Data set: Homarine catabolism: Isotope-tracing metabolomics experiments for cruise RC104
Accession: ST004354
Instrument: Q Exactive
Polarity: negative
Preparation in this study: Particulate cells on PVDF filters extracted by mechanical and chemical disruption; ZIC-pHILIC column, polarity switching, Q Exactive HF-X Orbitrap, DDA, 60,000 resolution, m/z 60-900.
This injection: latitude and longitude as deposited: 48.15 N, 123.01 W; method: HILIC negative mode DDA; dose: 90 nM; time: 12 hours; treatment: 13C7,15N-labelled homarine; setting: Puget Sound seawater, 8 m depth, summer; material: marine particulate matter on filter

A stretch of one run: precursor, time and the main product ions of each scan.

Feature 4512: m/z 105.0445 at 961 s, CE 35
64.0180 Th, 28
65.0133 Th, 5
75.9262 Th, 2
76.0816 Th, 2
92.0352 Th, 2
105.0446 Th, 100

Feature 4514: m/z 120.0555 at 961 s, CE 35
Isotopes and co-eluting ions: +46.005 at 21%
57.0695 Th, 2
61.9871 Th, 4
65.0132 Th, 3
71.9948 Th, 2
72.9188 Th, 2
72.9451 Th, 2
79.0289 Th, 4
94.9919 Th, 2
120.0556 Th, 100

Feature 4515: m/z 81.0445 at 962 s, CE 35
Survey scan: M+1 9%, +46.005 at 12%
64.0180 Th, 5
65.0133 Th, 20
78.9579 Th, 1
81.0445 Th, 100

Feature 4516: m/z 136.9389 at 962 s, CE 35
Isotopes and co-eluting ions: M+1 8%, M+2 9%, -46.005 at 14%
76.9901 Th, 1
78.9577 Th, 2
109.0392 Th, 1
136.9390 Th, 100

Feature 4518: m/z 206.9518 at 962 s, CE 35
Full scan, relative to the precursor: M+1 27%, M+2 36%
74.9925 Th, 1
132.9833 Th, 7
148.9610 Th, 1
188.9414 Th, 1
206.9519 Th, 100

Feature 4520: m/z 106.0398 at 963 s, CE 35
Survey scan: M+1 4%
64.0180 Th, 12
65.0133 Th, 14
79.0289 Th, 1
106.0398 Th, 100

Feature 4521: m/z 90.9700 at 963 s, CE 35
50.0024 Th, 4
59.0067 Th, 1
59.0125 Th, 1
70.0033 Th, 1
70.0172 Th, 1
74.9895 Th, 11
86.9164 Th, 1
90.9701 Th, 100

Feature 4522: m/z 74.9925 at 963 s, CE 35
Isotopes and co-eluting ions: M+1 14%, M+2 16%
74.9925 Th, 100

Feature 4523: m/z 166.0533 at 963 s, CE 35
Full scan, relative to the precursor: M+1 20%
79.9561 Th, 49
80.9640 Th, 4
82.0399 Th, 2
97.0395 Th, 2
124.0506 Th, 4
166.0536 Th, 100

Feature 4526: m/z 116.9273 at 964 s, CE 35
73.0283 Th, 4
90.0085 Th, 5
99.9246 Th, 20
116.9274 Th, 100

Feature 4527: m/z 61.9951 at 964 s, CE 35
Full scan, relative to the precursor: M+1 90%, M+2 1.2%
61.9871 Th, 100
61.9952 Th, 32

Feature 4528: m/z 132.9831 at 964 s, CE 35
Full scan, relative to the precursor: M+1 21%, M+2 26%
65.0133 Th, 1
74.9926 Th, 8
91.0289 Th, 1
93.0002 Th, 2
106.0400 Th, 1
132.9833 Th, 100

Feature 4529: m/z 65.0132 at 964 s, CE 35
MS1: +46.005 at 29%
64.0055 Th, 2
64.9690 Th, 1
65.0133 Th, 100

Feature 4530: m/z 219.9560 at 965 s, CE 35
62.9655 Th, 13
68.9590 Th, 15
74.9926 Th, 100
100.0546 Th, 13
108.1263 Th, 17
205.1230 Th, 17

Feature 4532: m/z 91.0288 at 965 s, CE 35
50.0024 Th, 24
59.9661 Th, 5
64.0179 Th, 4
65.0134 Th, 5
74.9895 Th, 46
91.0289 Th, 100

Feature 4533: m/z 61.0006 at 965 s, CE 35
60.9919 Th, 100

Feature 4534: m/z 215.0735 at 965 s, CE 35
65.9570 Th, 11
66.9648 Th, 21
74.9925 Th, 3
93.0526 Th, 4
132.9832 Th, 3
142.9963 Th, 4
143.9998 Th, 5
144.0079 Th, 5
147.1000 Th, 8
148.9609 Th, 19
149.1156 Th, 13
174.9404 Th, 5
192.9510 Th, 3
215.0736 Th, 100

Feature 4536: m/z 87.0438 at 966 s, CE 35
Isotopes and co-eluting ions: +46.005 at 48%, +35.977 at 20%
54.9591 Th, 5
87.0439 Th, 100

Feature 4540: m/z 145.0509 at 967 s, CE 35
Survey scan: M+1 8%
64.0181 Th, 6
65.0133 Th, 7
75.8845 Th, 4
77.0133 Th, 11
83.0491 Th, 5
100.9248 Th, 15
104.0244 Th, 6
118.0400 Th, 100
120.9769 Th, 4
145.0509 Th, 37

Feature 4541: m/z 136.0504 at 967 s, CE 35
65.0133 Th, 11
67.0288 Th, 27
71.8914 Th, 11
76.9901 Th, 11
78.9577 Th, 14
94.0397 Th, 15
95.0241 Th, 18
96.0317 Th, 31
106.0398 Th, 29
109.0395 Th, 30
118.0400 Th, 34
121.0276 Th, 11
125.1598 Th, 11
136.0506 Th, 100

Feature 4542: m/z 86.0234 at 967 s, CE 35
51.0433 Th, 10
53.0040 Th, 9
75.9574 Th, 8
86.0236 Th, 100

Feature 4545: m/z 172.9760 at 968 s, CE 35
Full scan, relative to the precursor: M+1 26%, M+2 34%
65.0133 Th, 4
74.9926 Th, 50
90.9701 Th, 15
91.0289 Th, 4
132.0557 Th, 8
132.9833 Th, 100
146.0351 Th, 6
154.9467 Th, 8
154.9587 Th, 8
172.9761 Th, 87

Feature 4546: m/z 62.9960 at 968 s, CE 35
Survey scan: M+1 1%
62.9961 Th, 100

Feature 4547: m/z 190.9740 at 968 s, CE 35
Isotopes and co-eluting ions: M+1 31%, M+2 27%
74.9926 Th, 1
90.9701 Th, 2
132.9833 Th, 1
134.9807 Th, 1
150.9585 Th, 2
164.9386 Th, 6
190.9742 Th, 100

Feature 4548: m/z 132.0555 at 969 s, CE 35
64.0181 Th, 10
65.0132 Th, 15
67.0289 Th, 71
74.9925 Th, 29
81.0446 Th, 17
91.0289 Th, 100
93.0001 Th, 8
105.0446 Th, 28
132.0556 Th, 87

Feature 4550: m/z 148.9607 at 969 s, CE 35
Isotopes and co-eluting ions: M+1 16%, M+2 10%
74.9926 Th, 57
148.9610 Th, 100

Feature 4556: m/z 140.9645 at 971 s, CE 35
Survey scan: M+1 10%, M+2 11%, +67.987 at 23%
63.9612 Th, 6
74.9926 Th, 100

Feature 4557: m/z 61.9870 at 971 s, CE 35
60.9919 Th, 1
61.9872 Th, 100
61.9952 Th, 32

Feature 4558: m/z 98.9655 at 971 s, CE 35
81.9519 Th, 100

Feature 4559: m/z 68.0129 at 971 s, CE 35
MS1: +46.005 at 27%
50.0024 Th, 34
65.9973 Th, 3
68.0130 Th, 100

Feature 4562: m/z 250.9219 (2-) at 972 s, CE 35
74.9925 Th, 40
202.9472 Th, 31
210.9074 Th, 50
215.9370 Th, 49
216.4374 Th, 26
221.5087 Th, 28
224.9422 Th, 66
225.4424 Th, 48
237.9037 Th, 44
237.9181 Th, 23
237.9324 Th, 66
238.4323 Th, 33
268.9647 Th, 34
276.9424 Th, 100

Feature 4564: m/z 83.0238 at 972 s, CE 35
65.0133 Th, 1
68.0003 Th, 1
83.0239 Th, 100

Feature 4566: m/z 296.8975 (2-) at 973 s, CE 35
214.9328 Th, 15
235.9326 Th, 16
248.9231 Th, 23
248.9651 Th, 20
256.8900 Th, 21
256.9466 Th, 19
257.9278 Th, 52
261.9132 Th, 100
262.4137 Th, 30
270.9171 Th, 22
283.8967 Th, 27
288.9582 Th, 45
314.9368 Th, 38
322.9181 Th, 20

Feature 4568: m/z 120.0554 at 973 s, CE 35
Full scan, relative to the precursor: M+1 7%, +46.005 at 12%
61.9872 Th, 2
65.0133 Th, 4
65.9652 Th, 1
65.9973 Th, 2
70.0890 Th, 1
72.0842 Th, 1
72.9836 Th, 1
73.0477 Th, 1
73.0752 Th, 1
73.0964 Th, 1
79.0289 Th, 4
94.9919 Th, 2
109.0473 Th, 1
120.0556 Th, 100

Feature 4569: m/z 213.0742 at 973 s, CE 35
63.9613 Th, 10
64.9691 Th, 20
65.9685 Th, 1
92.0494 Th, 3
93.0527 Th, 3
136.0429 Th, 3
137.0466 Th, 2
141.0007 Th, 3
142.0043 Th, 4
147.1000 Th, 8
148.1121 Th, 1
149.1156 Th, 11
157.0152 Th, 2
213.0782 Th, 100

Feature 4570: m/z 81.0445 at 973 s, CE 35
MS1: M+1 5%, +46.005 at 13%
64.0180 Th, 5
65.0133 Th, 19
81.0446 Th, 100

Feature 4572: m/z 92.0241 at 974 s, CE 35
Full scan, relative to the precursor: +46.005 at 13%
50.0023 Th, 7
65.0133 Th, 100
92.0241 Th, 67

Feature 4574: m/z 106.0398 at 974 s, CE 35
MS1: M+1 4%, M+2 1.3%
64.0180 Th, 11
65.0133 Th, 15
79.0288 Th, 1
106.0398 Th, 100

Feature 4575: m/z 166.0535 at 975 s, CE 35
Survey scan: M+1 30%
74.9925 Th, 3
79.9561 Th, 50
80.9640 Th, 4
81.0445 Th, 2
82.0398 Th, 3
97.0394 Th, 3
124.0505 Th, 7
166.0535 Th, 100

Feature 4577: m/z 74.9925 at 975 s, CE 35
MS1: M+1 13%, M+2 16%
74.9926 Th, 100

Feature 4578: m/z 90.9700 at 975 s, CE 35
50.0024 Th, 4
54.9572 Th, 1
59.9661 Th, 1
61.9086 Th, 1
74.9895 Th, 10
90.9701 Th, 100

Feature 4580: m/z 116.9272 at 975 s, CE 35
73.0282 Th, 4
90.0085 Th, 4
99.9246 Th, 20
116.9273 Th, 100

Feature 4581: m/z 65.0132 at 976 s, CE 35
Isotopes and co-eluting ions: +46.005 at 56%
64.0055 Th, 3
64.9690 Th, 1
65.0133 Th, 100

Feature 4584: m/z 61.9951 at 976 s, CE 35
60.9919 Th, 1
61.9871 Th, 100
61.9952 Th, 32

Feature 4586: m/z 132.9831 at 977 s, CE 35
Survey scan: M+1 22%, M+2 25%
65.0133 Th, 1
74.9925 Th, 8
91.0288 Th, 2
93.0000 Th, 4
106.0398 Th, 2
132.9832 Th, 100

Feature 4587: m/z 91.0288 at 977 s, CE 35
50.0024 Th, 21
64.0180 Th, 4
72.8785 Th, 3
74.9895 Th, 44
91.0289 Th, 100

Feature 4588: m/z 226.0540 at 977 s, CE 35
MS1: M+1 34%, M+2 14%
57.0333 Th, 86
74.9925 Th, 6
92.0493 Th, 8
141.0005 Th, 24
156.0116 Th, 100
226.0539 Th, 60

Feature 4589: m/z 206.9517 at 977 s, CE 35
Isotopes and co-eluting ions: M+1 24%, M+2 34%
74.9925 Th, 1
132.9832 Th, 7
148.9612 Th, 1
206.9519 Th, 100

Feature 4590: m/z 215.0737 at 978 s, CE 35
65.9570 Th, 12
66.9648 Th, 22
74.9926 Th, 3
93.0527 Th, 4
132.9831 Th, 3
138.0385 Th, 3
142.9962 Th, 3
143.9997 Th, 5
144.0081 Th, 5
147.0999 Th, 8
148.9608 Th, 19
149.1155 Th, 13
174.9404 Th, 6
215.0735 Th, 100

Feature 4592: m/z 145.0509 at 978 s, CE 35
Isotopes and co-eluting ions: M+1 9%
64.0181 Th, 5
65.0134 Th, 5
77.0134 Th, 5
100.9248 Th, 15
105.0446 Th, 4
118.0400 Th, 100
145.0510 Th, 42

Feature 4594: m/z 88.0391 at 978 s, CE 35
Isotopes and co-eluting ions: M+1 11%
50.7486 Th, 11
58.0496 Th, 10
63.6432 Th, 12
67.4859 Th, 10
77.1822 Th, 11
88.0391 Th, 100

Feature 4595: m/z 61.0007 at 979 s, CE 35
60.9919 Th, 100

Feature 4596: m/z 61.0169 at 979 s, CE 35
60.9919 Th, 100

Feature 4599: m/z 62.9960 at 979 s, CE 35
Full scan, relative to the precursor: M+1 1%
62.9961 Th, 100

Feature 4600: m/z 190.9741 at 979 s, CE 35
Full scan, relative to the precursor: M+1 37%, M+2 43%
74.9926 Th, 1
90.9701 Th, 2
108.0556 Th, 1
132.9833 Th, 2
150.9583 Th, 2
164.9386 Th, 6
190.9742 Th, 100

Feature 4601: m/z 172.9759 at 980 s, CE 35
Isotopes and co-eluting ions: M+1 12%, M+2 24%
74.9926 Th, 47
90.9701 Th, 13
132.0557 Th, 10
132.9833 Th, 100
154.9466 Th, 11
154.9589 Th, 9
172.9761 Th, 96

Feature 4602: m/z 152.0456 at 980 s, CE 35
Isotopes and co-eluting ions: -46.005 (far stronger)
63.8919 Th, 42
65.9973 Th, 46
67.0290 Th, 56
74.9927 Th, 81
78.9579 Th, 48
81.0445 Th, 90
82.0287 Th, 51
82.0400 Th, 77
109.0398 Th, 100
110.0348 Th, 63
111.0192 Th, 45
122.0362 Th, 58
124.0503 Th, 46
152.0455 Th, 69

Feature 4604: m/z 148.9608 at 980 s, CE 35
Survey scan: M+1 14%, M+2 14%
74.9925 Th, 59
148.9609 Th, 100

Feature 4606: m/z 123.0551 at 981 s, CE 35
58.0287 Th, 16
64.0181 Th, 10
65.0134 Th, 17
65.0658 Th, 5
66.0087 Th, 7
81.0446 Th, 100
82.0287 Th, 29
94.1058 Th, 5
95.0126 Th, 6
96.0441 Th, 10
123.0552 Th, 89

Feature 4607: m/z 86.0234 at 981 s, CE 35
63.9228 Th, 8
75.8836 Th, 8
82.9219 Th, 7
86.0235 Th, 100

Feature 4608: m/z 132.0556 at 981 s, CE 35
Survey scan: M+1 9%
64.0180 Th, 7
65.0133 Th, 11
67.0289 Th, 60
74.9925 Th, 16
81.0446 Th, 19
91.0289 Th, 100
105.0446 Th, 27
132.0557 Th, 72

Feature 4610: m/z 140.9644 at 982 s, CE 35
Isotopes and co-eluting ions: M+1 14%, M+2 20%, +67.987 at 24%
63.9611 Th, 6
74.9925 Th, 100

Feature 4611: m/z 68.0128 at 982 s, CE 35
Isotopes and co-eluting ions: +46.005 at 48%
50.0024 Th, 40
65.9973 Th, 3
68.0129 Th, 100

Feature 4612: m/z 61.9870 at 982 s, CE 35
60.9920 Th, 1
61.9872 Th, 100
61.9952 Th, 32

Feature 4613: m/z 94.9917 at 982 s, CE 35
76.9688 Th, 100
94.9917 Th, 15

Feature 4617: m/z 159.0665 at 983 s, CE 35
65.0133 Th, 58
74.9926 Th, 63
76.9902 Th, 14
78.9176 Th, 74
89.0133 Th, 9
90.0085 Th, 12
91.0288 Th, 17
93.0527 Th, 13
106.0398 Th, 100
118.0398 Th, 28
119.0477 Th, 20
132.0557 Th, 65
132.9833 Th, 13
159.0667 Th, 87

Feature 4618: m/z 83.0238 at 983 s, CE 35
56.0004 Th, 1
65.0133 Th, 2
65.9973 Th, 1
83.0238 Th, 100

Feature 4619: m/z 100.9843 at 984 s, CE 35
56.9946 Th, 30
57.0335 Th, 11
58.0287 Th, 32
60.9920 Th, 22
74.9926 Th, 100
75.9606 Th, 11

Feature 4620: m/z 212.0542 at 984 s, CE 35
63.9612 Th, 52
64.9691 Th, 100
92.0494 Th, 30
136.0428 Th, 20
141.0006 Th, 43
146.0966 Th, 36
148.1123 Th, 61
156.0116 Th, 22

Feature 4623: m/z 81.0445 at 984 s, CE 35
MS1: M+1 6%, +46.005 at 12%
60.8946 Th, 1
64.0181 Th, 5
65.0133 Th, 16
68.9694 Th, 1
78.9578 Th, 1
81.0446 Th, 100

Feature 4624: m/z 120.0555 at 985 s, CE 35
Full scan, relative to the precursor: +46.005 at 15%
61.9872 Th, 2
65.0133 Th, 3
69.0242 Th, 1
79.0290 Th, 3
82.9250 Th, 2
94.9918 Th, 3
102.9229 Th, 1
105.0324 Th, 2
120.0556 Th, 100

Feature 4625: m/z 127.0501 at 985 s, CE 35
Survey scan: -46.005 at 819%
56.7544 Th, 41
58.0285 Th, 49
70.4073 Th, 36
72.5550 Th, 45
85.0396 Th, 100
90.7481 Th, 38
116.4550 Th, 44
123.1973 Th, 41

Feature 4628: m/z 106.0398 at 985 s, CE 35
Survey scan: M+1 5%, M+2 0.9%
64.0180 Th, 11
65.0133 Th, 15
79.0287 Th, 1
106.0399 Th, 100

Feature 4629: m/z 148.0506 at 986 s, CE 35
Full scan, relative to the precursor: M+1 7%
65.0133 Th, 5
65.9974 Th, 5
74.9926 Th, 100
92.0494 Th, 8
106.0399 Th, 7
121.0396 Th, 5
146.0966 Th, 10
148.0507 Th, 23

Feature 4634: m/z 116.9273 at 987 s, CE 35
59.0127 Th, 1
73.0283 Th, 4
90.0086 Th, 3
99.9246 Th, 20
116.9274 Th, 100

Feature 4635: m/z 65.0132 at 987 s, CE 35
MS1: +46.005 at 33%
64.0055 Th, 2
64.9690 Th, 1
65.0133 Th, 100

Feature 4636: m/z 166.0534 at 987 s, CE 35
74.9925 Th, 3
79.9561 Th, 46
80.9639 Th, 5
82.0398 Th, 3
90.0085 Th, 3
97.0395 Th, 4
122.0318 Th, 3
124.0505 Th, 6
125.0343 Th, 2
150.0081 Th, 3
166.0535 Th, 100

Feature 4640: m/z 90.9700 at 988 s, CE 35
50.0024 Th, 3
59.9661 Th, 1
65.9710 Th, 1
69.0380 Th, 1
74.9896 Th, 10
90.9701 Th, 100

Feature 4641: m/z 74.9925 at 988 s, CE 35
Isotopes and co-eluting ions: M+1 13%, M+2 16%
74.9926 Th, 100

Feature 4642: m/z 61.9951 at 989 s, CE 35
60.9919 Th, 1
61.9872 Th, 100
61.9952 Th, 32

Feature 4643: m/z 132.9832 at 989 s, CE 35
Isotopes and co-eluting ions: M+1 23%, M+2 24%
65.0133 Th, 1
74.9896 Th, 1
74.9925 Th, 8
91.0288 Th, 1
92.0322 Th, 1
93.0002 Th, 3
106.0399 Th, 2
132.9832 Th, 100

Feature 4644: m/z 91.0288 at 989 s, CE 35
50.0024 Th, 22
59.9661 Th, 5
64.0180 Th, 5
74.9895 Th, 31
75.9611 Th, 3
91.0289 Th, 100

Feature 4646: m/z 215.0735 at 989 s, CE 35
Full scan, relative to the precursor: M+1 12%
65.9570 Th, 11
66.9648 Th, 21
92.0493 Th, 3
93.0527 Th, 4
138.0386 Th, 3
142.9964 Th, 5
143.9998 Th, 5
144.0081 Th, 6
147.0999 Th, 9
148.9609 Th, 20
149.1156 Th, 14
174.9404 Th, 5
192.9510 Th, 3
215.0736 Th, 100

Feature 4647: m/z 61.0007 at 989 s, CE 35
60.9919 Th, 100

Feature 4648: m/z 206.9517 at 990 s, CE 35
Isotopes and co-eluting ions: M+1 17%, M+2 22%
74.9926 Th, 1
132.9833 Th, 7
148.9608 Th, 1
206.9518 Th, 100

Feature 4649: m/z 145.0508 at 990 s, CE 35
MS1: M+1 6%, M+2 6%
65.0134 Th, 8
77.0133 Th, 11
100.9247 Th, 14
106.9010 Th, 4
114.0959 Th, 4
118.0399 Th, 100
145.0511 Th, 37

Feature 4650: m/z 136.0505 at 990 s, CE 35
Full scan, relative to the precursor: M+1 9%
65.0133 Th, 15
67.0290 Th, 35
78.9577 Th, 24
95.0239 Th, 25
96.0317 Th, 40
106.0399 Th, 29
109.0396 Th, 21
118.0400 Th, 33
133.9841 Th, 24
136.0507 Th, 100

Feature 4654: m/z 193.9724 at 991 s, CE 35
58.9036 Th, 2
61.9870 Th, 3
67.0222 Th, 2
105.0662 Th, 1
106.0386 Th, 2
136.9390 Th, 8
176.8940 Th, 2
189.9570 Th, 2
191.9747 Th, 4
193.9725 Th, 100

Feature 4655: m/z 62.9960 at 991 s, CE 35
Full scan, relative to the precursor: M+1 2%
62.9961 Th, 100

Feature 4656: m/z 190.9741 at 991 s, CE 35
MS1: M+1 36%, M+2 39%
74.9926 Th, 1
90.9701 Th, 2
108.0555 Th, 1
132.9831 Th, 2
134.9809 Th, 1
150.9585 Th, 2
164.9385 Th, 6
172.9632 Th, 1
190.9741 Th, 100

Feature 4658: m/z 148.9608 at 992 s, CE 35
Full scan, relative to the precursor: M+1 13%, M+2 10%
74.9926 Th, 56
148.9609 Th, 100
